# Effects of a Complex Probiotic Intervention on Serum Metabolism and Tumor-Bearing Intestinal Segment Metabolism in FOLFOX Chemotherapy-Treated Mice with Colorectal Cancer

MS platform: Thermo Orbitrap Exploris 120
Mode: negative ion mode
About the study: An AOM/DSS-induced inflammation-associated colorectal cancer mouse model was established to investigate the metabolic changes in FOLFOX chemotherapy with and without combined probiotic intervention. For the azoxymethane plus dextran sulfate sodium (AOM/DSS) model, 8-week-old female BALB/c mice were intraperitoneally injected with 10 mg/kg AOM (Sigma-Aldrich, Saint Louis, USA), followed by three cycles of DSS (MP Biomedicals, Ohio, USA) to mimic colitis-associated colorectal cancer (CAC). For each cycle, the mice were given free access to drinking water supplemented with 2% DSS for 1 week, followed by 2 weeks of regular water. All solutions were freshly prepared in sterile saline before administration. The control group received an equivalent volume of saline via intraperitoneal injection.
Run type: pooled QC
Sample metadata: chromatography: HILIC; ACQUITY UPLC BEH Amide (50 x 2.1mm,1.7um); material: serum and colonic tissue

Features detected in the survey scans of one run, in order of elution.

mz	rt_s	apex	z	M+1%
156.004	223	1.6e5	-	-
267.024	223	1.6e5	-	-
192.988	223	1.5e5	-	-
324.092	223	5.9e5	1	15
431.142	223	4.8e5	-	-
130.050	223	4.7e5	-	-
85.029	223	3.0e5	-	-
125.900	223	2.2e5	-	-
156.030	223	1.9e5	-	-
259.018	223	1.6e5	-	-
296.050	224	1.1e6	1	8
640.184	224	1.1e6	1	22
409.161	224	1.0e6	-	-
231.061	224	8.0e5	-	-
572.182	224	5.5e5	-	-
457.134	224	4.6e5	-	-
646.198	224	4.5e5	-	-
275.087	224	4.0e5	-	-
578.195	224	3.8e5	-	-
227.043	224	3.1e5	-	-
594.164	224	2.5e5	-	-
662.166	224	2.5e5	-	-
239.034	224	2.1e5	-	-
275.098	224	1.9e5	-	-
600.177	224	1.5e5	-	-
151.056	225	1.8e6	-	-
562.089	225	1.6e6	-	-
688.121	225	1.5e6	-	-
361.100	225	1.4e6	-	-
134.049	225	1.3e6	-	-
217.046	225	1.2e6	-	-
135.980	225	1.1e6	-	-
107.066	225	1.0e6	-	-
467.058	225	9.9e5	1	31
708.186	225	7.9e5	-	-
686.204	225	7.6e5	-	-
636.093	225	6.0e5	1	21
367.114	225	6.0e5	-	-
305.044	225	5.8e5	-	-
78.959	225	4.5e5	-	-
152.995	225	4.0e5	-	-
336.049	225	3.4e5	-	-
165.040	225	3.1e5	-	-
215.045	225	3.1e5	-	-
181.985	225	2.7e5	-	-
151.062	225	2.6e5	-	-
209.029	225	2.5e5	-	-
226.995	225	2.2e5	-	-
320.054	225	2.0e5	-	-
273.071	225	1.7e5	-	-
297.011	225	1.6e5	-	-
620.119	225	1.6e6	1	18
405.064	225	1.6e6	1	13
136.964	225	1.0e6	-	-
399.056	225	9.8e5	1	16
327.107	225	9.3e5	-	-
552.117	225	9.3e5	1	19
574.100	225	8.3e5	1	20
243.061	225	8.0e5	-	-
558.131	225	7.2e5	-	-
626.133	225	6.5e5	-	-
331.053	225	6.4e5	-	-
556.162	225	6.2e5	-	-
411.078	225	5.6e5	-	-
230.066	225	5.0e5	-	-
488.160	225	4.5e5	-	-
642.103	225	4.5e5	-	-
568.091	225	4.5e5	-	-
147.042	225	4.1e5	-	-
123.902	225	4.0e5	-	-
299.111	225	3.9e5	-	-
293.098	225	3.8e5	-	-
245.970	225	3.6e5	-	-
166.014	225	3.1e5	-	-
327.059	225	2.5e5	-	-
811.137	225	2.3e5	-	-
795.166	225	2.3e5	-	-
536.062	225	2.2e5	-	-
494.173	225	2.2e5	-	-
320.091	225	2.1e5	-	-
404.088	225	1.9e5	-	-
319.042	225	1.9e5	-	-
251.984	225	1.8e5	-	-
183.970	225	1.7e5	-	-
564.144	225	1.5e5	-	-
658.076	225	1.5e5	-	-
168.027	226	2.1e6	1	6
337.061	226	2.0e6	1	10
343.075	226	1.6e6	-	-
304.060	226	1.1e6	1	10
299.025	226	9.0e5	1	8
285.012	226	6.2e5	-	-
353.036	226	5.7e5	-	-
580.113	226	5.7e5	-	-
288.119	226	4.4e5	-	-
506.097	226	4.0e5	-	-
421.038	226	3.8e5	-	-
512.111	226	3.8e5	-	-
596.084	226	3.7e5	-	-
590.072	226	3.5e5	-	-
528.081	226	3.2e5	-	-
349.089	226	2.9e5	-	-
534.093	226	2.4e5	-	-
305.134	226	2.2e5	-	-
317.027	226	2.0e5	-	-
749.146	226	2.0e5	-	-
490.129	226	1.8e5	-	-
743.133	226	1.8e5	-	-
484.114	226	1.8e5	-	-
334.006	226	1.7e5	-	-
367.055	226	1.7e5	-	-
316.042	226	1.6e5	-	-
765.117	226	1.6e5	-	-
281.016	226	1.6e5	-	-
550.065	226	1.5e5	-	-
602.095	226	1.5e5	-	-
231.022	227	2.0e6	1	4
241.011	227	1.2e6	-	-
250.030	227	1.1e6	1	10
160.024	227	8.6e5	-	-
237.036	227	8.1e5	-	-
228.048	227	6.9e5	-	-
359.044	227	6.4e5	-	-
365.057	227	5.0e5	-	-
266.004	227	4.9e5	-	-
256.044	227	3.9e5	-	-
253.004	227	3.5e5	-	-
404.103	227	3.4e5	-	-
375.017	227	2.8e5	-	-
234.062	227	2.7e5	-	-
381.031	227	2.6e5	-	-
272.017	227	2.1e5	-	-
162.030	227	1.5e5	-	-
247.093	227	1.2e6	1	7
217.082	227	4.6e5	-	-
259.056	227	2.4e5	-	-
332.033	227	2.3e5	-	-
514.065	227	1.5e5	-	-
307.078	228	1.0e6	-	-
369.066	228	9.3e5	-	-
323.045	228	8.5e5	-	-
380.059	228	5.5e5	-	-
345.027	228	4.2e5	-	-
329.060	228	3.8e5	-	-
317.038	228	2.8e5	-	-
339.020	228	2.7e5	-	-
456.083	228	2.6e5	-	-
361.002	228	2.3e5	-	-
391.048	228	2.2e5	-	-
478.066	228	2.1e5	-	-
389.131	228	2.0e5	-	-
524.086	228	1.6e5	-	-
351.042	228	1.6e5	-	-
385.041	228	1.5e5	-	-
217.007	229	1.8e6	1	5
309.030	229	9.7e5	1	10
203.030	229	7.0e5	-	-
314.964	229	6.6e5	1	13
270.001	229	6.3e5	-	-
214.033	229	5.9e5	-	-
275.020	229	5.9e5	-	-
331.012	229	5.7e5	1	7
303.022	229	5.0e5	-	-
327.000	229	4.8e5	1	12
442.068	229	3.5e5	-	-
388.108	229	3.4e5	-	-
321.062	229	3.3e5	-	-
325.113	229	2.3e5	-	-
372.025	229	2.2e5	-	-
458.150	229	1.8e5	-	-
464.050	229	1.7e5	-	-
313.968	229	1.6e5	-	-
522.031	229	1.5e5	-	-
245.077	229	1.5e5	-	-
288.012	229	1.5e5	-	-
214.995	229	1.5e6	-	-
356.991	229	1.1e6	-	-
235.991	229	8.1e5	-	-
300.048	229	7.0e5	1	15
154.012	229	6.8e5	-	-
288.033	229	6.3e5	1	11
374.977	229	5.9e5	-	-
71.014	229	5.1e5	-	-
508.015	229	4.0e5	-	-
376.974	229	3.1e5	-	-
529.996	229	3.1e5	-	-
325.005	229	2.9e5	-	-
346.986	229	2.9e5	-	-
279.034	229	2.8e5	-	-
308.991	229	1.9e5	-	-
512.011	229	1.9e5	-	-
72.993	229	1.8e5	-	-
403.193	229	1.8e5	-	-
378.973	229	1.8e5	-	-
274.024	229	1.5e5	-	-
138.979	229	1.5e5	-	-
273.037	230	2.0e6	-	-
236.014	230	1.5e6	1	7
300.011	230	4.4e5	-	-
347.999	230	2.8e5	-	-
267.985	230	2.0e5	-	-
247.970	230	1.6e5	-	-
251.988	231	6.9e5	-	-
217.991	231	5.4e5	-	-
318.017	231	4.8e5	1	9
349.053	231	4.2e5	-	-
238.989	231	2.8e5	-	-
190.035	231	1.6e5	-	-
318.058	231	5.9e5	1	9
333.991	231	2.7e5	-	-
301.032	231	2.6e5	-	-
160.061	231	2.6e5	-	-
305.022	231	2.0e5	-	-
300.084	232	8.9e5	-	-
226.048	232	8.8e5	-	-
328.057	232	3.2e5	-	-
322.066	232	2.6e5	-	-
373.100	232	2.5e5	-	-
303.059	232	1.8e5	-	-
404.069	232	1.6e5	-	-
217.082	233	1.9e6	-	-
347.002	233	3.8e5	-	-
386.032	233	3.3e5	-	-
264.108	233	2.7e5	-	-
244.006	233	1.9e5	-	-
346.054	233	1.9e6	1	10
146.965	233	1.6e6	-	-
236.004	233	3.3e5	-	-
143.991	233	2.7e5	-	-
428.057	233	2.6e5	-	-
223.019	233	2.4e5	-	-
198.017	234	1.9e6	1	5
254.014	234	1.3e6	1	7
240.870	234	7.6e5	-	-
201.025	234	6.6e5	-	-
238.869	234	5.5e5	-	-
237.870	234	5.3e5	-	-
219.998	234	4.7e5	-	-
234.871	234	4.4e5	-	-
235.953	234	4.2e5	-	-
211.012	234	3.4e5	-	-
239.870	234	3.2e5	-	-
242.872	234	3.1e5	-	-
236.869	234	2.9e5	-	-
353.035	234	2.2e5	-	-
162.893	234	1.7e5	-	-
308.055	235	8.5e5	-	-
534.095	235	6.7e5	-	-
243.098	235	4.0e5	-	-
310.853	235	2.3e5	-	-
317.975	235	2.2e5	-	-
309.855	235	2.0e5	-	-
399.979	235	1.9e5	-	-
232.045	235	1.8e5	-	-
158.009	235	1.7e5	-	-
255.059	235	1.5e5	-	-
306.075	235	1.7e6	-	-
274.103	235	1.5e6	-	-
203.067	235	1.4e6	1	7
171.006	235	1.3e6	-	-
295.993	235	7.9e5	-	-
517.082	235	7.4e5	-	-
539.064	235	7.3e5	-	-
302.001	235	5.3e5	-	-
343.015	235	5.0e5	-	-
362.022	235	4.9e5	-	-
413.057	235	4.5e5	-	-
561.047	235	4.0e5	-	-
377.997	235	3.9e5	-	-
272.088	235	3.4e5	-	-
312.854	235	3.3e5	-	-
364.996	235	2.7e5	-	-
283.104	235	2.6e5	-	-
435.038	235	2.6e5	-	-
444.025	235	2.4e5	-	-
296.037	235	2.2e5	-	-
555.038	235	1.9e5	-	-
306.856	235	1.9e5	-	-
370.014	235	1.8e5	-	-
577.020	235	1.7e5	-	-
380.971	235	1.6e5	-	-
219.061	236	1.8e6	-	-
202.035	236	1.2e6	-	-
226.995	236	1.1e6	1	6
580.131	236	2.1e5	-	-
158.045	236	1.9e5	-	-
582.073	236	1.8e5	-	-
405.030	236	1.6e5	-	-
191.019	237	1.6e6	-	-
353.076	237	1.5e6	1	9
323.027	237	1.4e6	1	12
260.088	237	1.0e6	1	10
257.006	237	9.9e5	1	9
307.114	237	6.7e5	-	-
437.001	237	6.4e5	1	16
226.011	237	4.8e5	-	-
320.055	237	4.5e5	1	13
244.022	237	3.6e5	-	-
560.138	237	2.7e5	-	-
315.011	237	2.2e5	-	-
375.058	237	2.2e5	-	-
247.994	237	1.8e5	-	-
298.980	237	1.5e5	-	-
82.954	237	1.5e5	-	-
210.972	237	7.4e5	-	-
194.905	237	6.9e5	-	-
217.002	237	5.8e5	1	9
343.068	237	5.0e5	-	-
244.141	237	4.5e5	-	-
282.974	237	3.0e5	-	-
558.063	237	2.8e5	-	-
330.995	237	2.2e5	-	-
132.995	237	2.2e5	-	-
209.975	237	2.1e5	-	-
172.957	237	1.7e5	-	-
331.125	237	1.5e5	-	-
311.855	237	1.5e5	-	-
288.949	238	1.1e6	-	-
331.042	238	5.3e5	-	-
367.018	238	4.1e5	-	-
270.938	238	3.6e5	-	-
385.029	238	3.2e5	-	-
287.952	238	2.9e5	-	-
313.003	238	2.6e5	-	-
356.004	239	5.2e5	-	-
420.994	239	4.3e5	-	-
419.053	239	3.9e5	-	-
130.014	239	2.0e5	-	-
174.004	239	1.6e5	-	-
275.020	239	2.0e5	-	-
97.959	240	1.6e6	-	-
236.883	240	1.3e6	-	-
254.893	240	8.9e5	-	-
79.957	240	8.8e5	-	-
156.926	240	5.3e5	-	-
198.918	240	5.0e5	-	-
175.936	240	4.3e5	-	-
176.933	240	3.8e5	-	-
198.927	240	3.6e5	-	-
294.889	240	3.2e5	-	-
178.912	240	3.1e5	-	-
276.875	240	2.5e5	-	-
197.921	240	2.3e5	-	-
635.061	240	2.2e5	-	-
1116.221	240	2.0e5	-	-
196.910	240	1.7e5	-	-
138.970	240	1.6e5	-	-
537.094	240	1.5e5	-	-
661.088	241	6.0e5	-	-
412.842	241	5.7e5	-	-
563.121	241	5.0e5	-	-
330.840	241	4.8e5	-	-
179.882	241	2.9e5	-	-
428.817	241	2.1e5	-	-
238.879	241	1.6e5	-	-
232.882	242	2.0e6	-	-
259.838	242	1.1e6	-	-
314.863	242	6.9e5	1	13
434.826	242	6.6e5	-	-
450.800	242	6.5e5	-	-
330.850	242	6.4e5	-	-
234.879	242	2.6e5	-	-
316.871	242	2.4e5	-	-
220.938	242	2.2e5	-	-
96.934	242	1.7e5	-	-
352.831	242	1.6e6	-	-
239.991	242	1.5e6	-	-
456.806	242	1.3e6	-	-
472.780	242	1.2e6	-	-
606.072	242	1.0e6	1	25
224.980	242	7.7e5	-	-
592.729	242	4.5e5	-	-
196.885	242	4.1e5	-	-
488.754	242	3.4e5	-	-
576.755	242	3.2e5	-	-
570.748	242	3.1e5	-	-
474.777	242	3.0e5	-	-
554.775	242	2.3e5	-	-
458.801	242	2.1e5	-	-
368.805	242	2.1e5	-	-
200.944	243	4.9e5	-	-
288.986	243	4.5e5	-	-
354.973	243	4.2e5	-	-
238.890	243	3.7e5	-	-
324.962	243	3.5e5	-	-
178.962	243	3.0e5	-	-
118.942	243	3.0e5	-	-
208.952	243	2.9e5	-	-
218.943	243	2.4e5	-	-
181.937	243	2.2e5	-	-
230.934	243	1.6e5	-	-
288.887	243	1.5e5	-	-
274.103	243	1.5e5	-	-
251.957	244	1.0e6	-	-
444.021	244	7.8e5	-	-
550.973	244	5.6e5	-	-
337.033	244	5.0e5	-	-
226.995	244	5.0e5	-	-
257.006	244	4.9e5	-	-
312.854	244	3.6e5	-	-
